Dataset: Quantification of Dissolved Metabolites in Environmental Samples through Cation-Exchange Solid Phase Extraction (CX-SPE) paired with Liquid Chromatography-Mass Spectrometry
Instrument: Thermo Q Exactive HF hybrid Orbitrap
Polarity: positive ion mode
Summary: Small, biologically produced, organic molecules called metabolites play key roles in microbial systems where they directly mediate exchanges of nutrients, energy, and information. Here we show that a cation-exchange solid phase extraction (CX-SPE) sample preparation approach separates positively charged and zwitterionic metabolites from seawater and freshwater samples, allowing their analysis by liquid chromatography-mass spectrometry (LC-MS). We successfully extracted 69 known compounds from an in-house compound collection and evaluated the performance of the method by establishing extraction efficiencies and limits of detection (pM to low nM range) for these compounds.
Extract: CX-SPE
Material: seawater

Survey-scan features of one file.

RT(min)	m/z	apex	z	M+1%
2.26	195.113	8.0e4	-	-
2.26	169.097	7.8e4	-	-
2.26	223.108	7.6e4	-	-
2.26	225.123	7.6e4	-	-
2.26	224.128	7.5e4	-	-
2.26	209.129	7.3e4	-	-
2.26	182.081	6.9e4	-	-
2.26	226.108	6.8e4	-	-
2.26	208.097	6.8e4	-	-
2.26	214.144	6.2e4	-	-
2.26	238.108	5.7e4	-	-
2.26	167.082	5.6e4	-	-
2.26	236.129	5.5e4	-	-
2.26	172.058	5.5e4	-	-
2.26	147.055	5.3e4	-	-
2.26	240.123	5.3e4	-	-
2.26	281.150	5.1e4	-	-
2.26	226.144	5.0e4	-	-
2.26	247.167	5.0e4	-	-
2.26	141.102	4.8e4	-	-
2.26	164.071	4.7e4	-	-
2.26	237.123	4.7e4	-	-
2.26	242.139	4.4e4	-	-
2.26	223.144	4.3e4	-	-
2.26	149.071	4.3e4	-	-
2.26	266.139	4.2e4	-	-
2.26	251.139	4.1e4	-	-
2.26	190.086	4.0e4	-	-
2.26	202.180	3.9e4	-	-
2.26	163.087	3.7e4	-	-
2.26	264.123	3.7e4	-	-
2.26	108.081	3.6e4	-	-
2.26	155.082	3.6e4	-	-
2.26	140.071	3.6e4	-	-
2.26	167.093	3.5e4	-	-
2.26	179.082	3.5e4	-	-
2.26	185.129	3.2e4	-	-
2.26	243.134	3.0e4	-	-
2.26	86.097	2.9e4	-	-
2.26	267.134	2.9e4	-	-
2.26	244.118	2.7e4	-	-
2.26	245.150	2.5e4	-	-
2.26	289.176	2.5e4	-	-
2.28	253.128	1.1e5	-	-
2.28	163.098	9.8e4	-	-
2.28	233.186	9.3e4	-	-
2.28	394.190	9.0e4	-	-
2.28	192.096	7.9e4	-	-
2.28	190.050	7.7e4	-	-
2.28	142.098	7.6e4	-	-
2.28	315.191	6.2e4	-	-
2.28	227.139	5.9e4	-	-
2.28	280.121	4.5e4	-	-
2.28	406.189	4.2e4	-	-
2.28	315.301	4.1e4	-	-
2.28	189.114	3.9e4	-	-
2.28	372.238	3.2e4	-	-
2.28	140.118	3.1e4	-	-
2.29	230.248	6.8e4	-	-
2.29	229.118	6.7e4	-	-
2.29	198.124	6.6e4	-	-
2.29	506.206	6.0e4	-	-
2.29	112.062	4.7e4	-	-
2.29	382.201	4.4e4	-	-
2.29	126.078	4.2e4	-	-
2.29	329.280	4.1e4	-	-
2.29	158.081	3.5e4	-	-
2.29	299.160	3.4e4	-	-
2.29	245.113	3.4e4	-	-
2.29	385.197	2.6e4	-	-
2.31	421.200	9.5e4	-	-
2.31	193.095	7.0e4	-	-
2.31	578.275	6.9e4	-	-
2.31	438.179	4.7e4	-	-
2.31	315.158	3.6e4	-	-
2.31	150.113	3.3e4	-	-
2.31	100.087	2.3e4	-	-
2.31	436.343	2.3e4	-	-
2.33	336.148	9.6e4	-	-
2.33	505.222	7.7e4	-	-
2.33	256.059	5.2e4	-	-
2.33	323.057	5.0e4	-	-
2.33	120.056	4.4e4	-	-
2.33	144.081	3.0e4	-	-
2.33	84.045	2.7e4	-	-
2.33	302.139	2.4e4	-	-
2.34	105.045	1.1e5	-	-
2.34	461.139	7.6e4	-	-
2.34	396.169	4.6e4	-	-
2.34	613.246	3.7e4	-	-
2.34	252.137	3.4e4	-	-
2.34	251.055	3.3e4	-	-
2.34	91.095	3.2e4	-	-
2.34	261.160	2.7e4	-	-
2.36	108.045	2.0e4	-	-
2.39	615.262	7.1e4	-	-
2.39	447.159	6.6e4	-	-
2.39	445.667	4.6e4	-	-
2.39	474.145	4.5e4	-	-
2.39	391.190	3.7e4	-	-
2.39	475.144	2.9e4	-	-
2.39	216.095	2.7e4	-	-
2.39	114.067	2.7e4	-	-
2.39	226.053	2.3e4	-	-
2.39	314.018	2.1e4	-	-
2.39	134.118	2.0e4	-	-
2.41	503.124	8.3e4	-	-
2.41	550.710	4.6e4	-	-
2.41	505.121	3.5e4	-	-
2.41	226.122	3.2e4	-	-
2.41	128.071	2.8e4	-	-
2.41	148.112	2.8e4	-	-
2.41	102.067	2.7e4	-	-
2.41	275.117	2.5e4	-	-
2.41	564.259	1.8e4	-	-
2.42	131.163	2.9e4	-	-
2.42	195.088	2.9e4	-	-
2.42	163.087	2.2e4	-	-
2.42	164.107	2.1e4	-	-
2.42	506.225	1.8e4	-	-
2.42	178.086	1.5e4	-	-
2.44	506.040	2.4e4	-	-
2.44	680.480	2.4e4	-	-
2.44	110.080	2.0e4	-	-
2.44	421.048	1.8e4	-	-
2.44	452.322	1.7e4	-	-
2.45	339.621	1.1e5	-	-
2.45	405.054	7.2e4	-	-
2.45	215.103	2.3e4	-	-
2.45	78.956	2.2e4	-	-
2.47	310.045	9.8e4	-	-
2.47	579.688	3.5e4	-	-
2.47	371.092	3.0e4	-	-
2.47	369.101	2.9e4	-	-
2.47	179.064	2.7e4	-	-
2.47	135.102	2.5e4	-	-
2.47	371.229	2.4e4	-	-
2.47	416.215	2.0e4	-	-
2.47	149.060	1.8e4	-	-
2.48	410.184	3.0e4	-	-
2.48	144.928	2.5e4	-	-
2.48	111.081	1.9e4	-	-
2.48	242.285	1.8e4	-	-
2.50	282.030	6.4e4	-	-
2.50	340.123	3.3e4	-	-
2.50	234.185	2.1e4	-	-
2.50	403.234	2.0e4	-	-
2.50	115.123	1.9e4	-	-
2.50	127.050	1.7e4	-	-
2.50	124.112	1.7e4	-	-
2.51	467.147	3.7e4	-	-
2.51	211.294	3.1e4	-	-
2.51	134.071	2.3e4	-	-
2.51	153.066	2.2e4	-	-
2.51	339.264	1.9e4	-	-
2.53	398.125	3.4e4	-	-
2.53	407.050	3.0e4	-	-
2.53	168.102	2.2e4	-	-
2.53	399.972	1.6e4	-	-
2.55	504.124	3.1e4	-	-
2.55	331.202	2.9e4	-	-
2.55	381.110	2.1e4	-	-
2.55	536.165	2.1e4	-	-
2.55	194.129	1.9e4	-	-
2.56	406.203	2.1e4	-	-
2.58	105.074	3.0e4	-	-
2.58	131.082	2.3e4	-	-
2.58	73.065	1.8e4	-	-
2.58	156.066	1.5e4	-	-
2.59	217.089	2.2e4	-	-
2.59	208.170	2.2e4	-	-
2.59	82.946	1.8e4	-	-
2.59	255.207	1.5e4	-	-
2.61	324.077	3.9e4	-	-
2.61	344.228	2.2e4	-	-
2.61	245.079	2.2e4	-	-
2.61	209.013	2.1e4	-	-
2.61	182.118	2.1e4	-	-
2.61	91.042	2.0e4	-	-
2.61	141.114	1.9e4	-	-
2.61	94.053	1.4e4	-	-
2.61	148.097	1.4e4	-	-
2.64	88.022	1.9e4	-	-
2.66	251.223	2.2e4	-	-
2.66	277.155	1.7e4	-	-
2.67	268.155	2.2e4	-	-
2.67	61.062	2.0e4	-	-
2.67	67.030	1.6e4	-	-
2.69	294.033	4.1e4	-	-
2.72	297.049	2.7e4	-	-
2.72	202.180	2.6e4	-	-
2.72	153.102	2.2e4	-	-
2.72	183.102	1.7e4	-	-
2.72	524.216	1.6e4	-	-
2.72	717.127	1.6e4	-	-
2.72	244.118	1.6e4	-	-
2.74	302.138	2.1e4	-	-
2.74	245.095	1.9e4	-	-
2.74	286.201	1.8e4	-	-
2.74	308.197	1.7e4	-	-
2.74	154.098	1.6e4	-	-
2.75	257.152	8.2e4	-	-
2.75	220.170	2.2e4	-	-
2.75	140.959	1.9e4	-	-
2.75	139.098	1.7e4	-	-
2.75	82.053	1.6e4	-	-
2.77	313.143	2.3e4	-	-
2.77	369.102	2.0e4	-	-
2.77	506.039	1.9e4	-	-
2.77	218.211	1.8e4	-	-
2.77	251.985	1.8e4	-	-
2.77	165.139	1.7e4	-	-
2.78	116.107	9.2e4	-	-
2.78	146.060	3.3e4	-	-
2.78	355.103	2.1e4	-	-
2.80	179.118	2.5e4	-	-
2.80	85.040	1.7e4	-	-
2.81	202.108	1.7e4	-	-
2.83	155.082	1.9e4	-	-
2.84	359.966	3.0e4	-	-
2.84	666.002	2.3e4	-	-
2.84	215.103	2.2e4	-	-
2.86	357.967	6.7e4	-	-
2.86	138.969	2.7e4	-	-
2.86	622.942	2.7e4	-	-
2.88	416.020	9.9e4	-	-
2.88	152.949	9.5e4	-	-
2.88	239.944	9.2e4	-	-
2.88	384.978	9.0e4	-	-
2.88	151.012	8.7e4	-	-
2.88	191.018	8.6e4	-	-
2.88	105.954	7.4e4	-	-
2.88	358.899	6.8e4	-	-
2.88	430.805	6.2e4	-	-
2.88	458.883	6.1e4	-	-
2.88	461.894	6.0e4	-	-
2.88	219.899	5.9e4	-	-
2.88	221.897	5.7e4	-	-
2.88	121.966	5.1e4	-	-
2.88	366.885	4.9e4	-	-
2.88	294.979	4.9e4	-	-
2.88	145.979	4.8e4	-	-
2.88	397.033	4.8e4	-	-
2.88	400.992	4.7e4	-	-
2.88	206.046	4.6e4	-	-
2.88	211.913	4.3e4	-	-
2.88	473.911	4.1e4	-	-
2.88	185.945	4.1e4	-	-
2.88	486.907	4.1e4	-	-
2.88	428.807	3.9e4	-	-
2.88	288.916	3.7e4	-	-
2.88	386.977	3.7e4	-	-
2.88	345.869	3.5e4	-	-
2.88	488.905	3.3e4	-	-
2.88	88.051	3.2e4	-	-
2.88	586.138	3.1e4	-	-
2.88	227.278	2.8e4	-	-
2.88	312.910	2.8e4	-	-
2.88	444.052	2.5e4	-	-
2.88	101.108	2.4e4	-	-
2.89	258.087	1.1e5	-	-
2.89	192.888	1.1e5	-	-
2.89	398.994	1.0e5	-	-
2.89	504.919	1.0e5	-	-
2.89	546.958	9.5e4	-	-
2.89	680.995	9.3e4	-	-
2.89	257.152	9.3e4	-	-
2.89	544.960	9.3e4	-	-
2.89	466.991	8.8e4	-	-
2.89	413.779	8.5e4	-	-
2.89	194.886	8.0e4	-	-
2.89	237.946	7.6e4	-	-
2.89	368.883	7.6e4	-	-
2.89	412.390	7.6e4	-	-
2.89	315.043	7.3e4	-	-
2.89	271.964	6.7e4	-	-
2.89	445.383	6.7e4	-	-
2.89	356.901	6.6e4	-	-
2.89	415.777	5.8e4	-	-
2.89	443.032	5.7e4	-	-
2.89	328.842	5.4e4	-	-
2.89	209.915	5.3e4	-	-
2.89	411.780	5.3e4	-	-
2.89	459.896	4.5e4	-	-
2.89	432.804	4.5e4	-	-
2.89	305.943	4.4e4	-	-
2.89	608.120	4.3e4	-	-
2.89	475.909	4.2e4	-	-
2.89	377.849	4.2e4	-	-
2.89	446.865	4.0e4	-	-
2.89	555.923	3.7e4	-	-
2.89	283.820	3.7e4	-	-
2.89	521.945	3.6e4	-	-
2.89	360.897	3.6e4	-	-
2.89	281.949	3.4e4	-	-
2.89	553.926	3.2e4	-	-
2.89	251.938	3.2e4	-	-
2.89	130.967	3.0e4	-	-
2.89	593.852	2.9e4	-	-
2.89	234.912	2.8e4	-	-
2.89	493.328	2.7e4	-	-
2.91	591.853	6.1e4	-	-
2.91	589.855	5.9e4	-	-
2.91	286.918	5.2e4	-	-
2.91	154.947	4.8e4	-	-
2.91	418.019	4.5e4	-	-
2.91	296.977	4.5e4	-	-
2.91	303.945	3.6e4	-	-
2.91	120.983	3.2e4	-	-
2.91	199.988	2.7e4	-	-
2.91	366.211	2.4e4	-	-
2.91	187.004	2.4e4	-	-
2.91	375.850	2.2e4	-	-
2.91	132.056	2.0e4	-	-
2.92	147.984	1.1e5	-	-
2.92	464.993	1.0e5	-	-
2.92	96.056	8.0e4	-	-
2.92	112.062	7.0e4	-	-
2.92	120.056	6.5e4	-	-
2.92	456.885	5.7e4	-	-
2.92	620.943	5.4e4	-	-
2.92	312.276	5.0e4	-	-
2.92	123.056	4.2e4	-	-
2.92	317.042	3.7e4	-	-
2.92	445.030	3.5e4	-	-
2.92	134.097	3.2e4	-	-
2.92	154.098	2.9e4	-	-
2.92	427.025	2.7e4	-	-
2.92	403.234	2.7e4	-	-
2.92	144.928	2.6e4	-	-
2.92	179.118	2.6e4	-	-
2.92	540.535	2.5e4	-	-
2.92	345.181	2.1e4	-	-
2.94	394.234	3.5e4	-	-
2.94	232.062	3.1e4	-	-
2.94	114.067	2.4e4	-	-
2.94	663.454	2.4e4	-	-
2.94	445.667	2.2e4	-	-
2.94	95.050	2.0e4	-	-
2.95	227.212	9.8e4	-	-
2.95	220.133	3.1e4	-	-
2.95	85.051	2.2e4	-	-
2.97	70.041	2.4e4	-	-
2.97	506.040	2.0e4	-	-
3.00	139.050	9.9e4	-	-
3.00	158.097	2.7e4	-	-
3.00	123.081	2.3e4	-	-
3.01	172.097	1.9e4	-	-
3.01	140.107	1.9e4	-	-
3.03	158.118	2.3e4	-	-
3.03	220.170	2.0e4	-	-
3.05	121.040	1.1e5	-	-
3.06	82.053	1.8e4	-	-
3.06	194.129	1.8e4	-	-
3.08	224.100	2.7e4	-	-
3.08	226.053	2.5e4	-	-
3.08	410.374	2.3e4	-	-
3.08	198.112	2.2e4	-	-
3.08	141.114	2.1e4	-	-
3.08	115.123	2.0e4	-	-
3.08	188.129	1.9e4	-	-
3.08	167.082	1.8e4	-	-
3.09	136.971	2.3e4	-	-
3.09	158.081	2.3e4	-	-
3.11	154.086	2.6e4	-	-
3.11	113.060	2.1e4	-	-
3.11	339.264	2.1e4	-	-
3.12	175.039	1.0e5	-	-
3.12	131.075	7.5e4	-	-
3.12	151.033	2.4e4	-	-
3.12	234.185	2.3e4	-	-
3.12	167.118	2.1e4	-	-
3.12	168.096	2.0e4	-	-
3.14	257.151	1.0e5	-	-
3.14	323.057	4.1e4	-	-
3.14	484.058	3.3e4	-	-
3.14	84.045	2.4e4	-	-
3.14	215.103	2.2e4	-	-
3.14	452.322	2.1e4	-	-
3.14	436.343	2.0e4	-	-
3.14	245.079	2.0e4	-	-
3.14	244.118	1.8e4	-	-
3.15	148.097	3.6e4	-	-
3.15	154.098	2.7e4	-	-
3.15	227.183	2.0e4	-	-
3.15	308.197	1.9e4	-	-
3.15	82.945	1.9e4	-	-
3.15	318.301	1.8e4	-	-
3.15	289.176	1.7e4	-	-
3.17	126.078	4.0e4	-	-
3.17	216.066	3.4e4	-	-
3.17	474.145	2.9e4	-	-
3.17	123.081	2.5e4	-	-
3.17	622.941	2.1e4	-	-
3.19	251.055	2.8e4	-	-
3.19	366.211	2.7e4	-	-
3.19	182.118	2.3e4	-	-
3.19	717.127	1.9e4	-	-
3.19	163.087	1.8e4	-	-
3.20	105.045	1.0e5	-	-
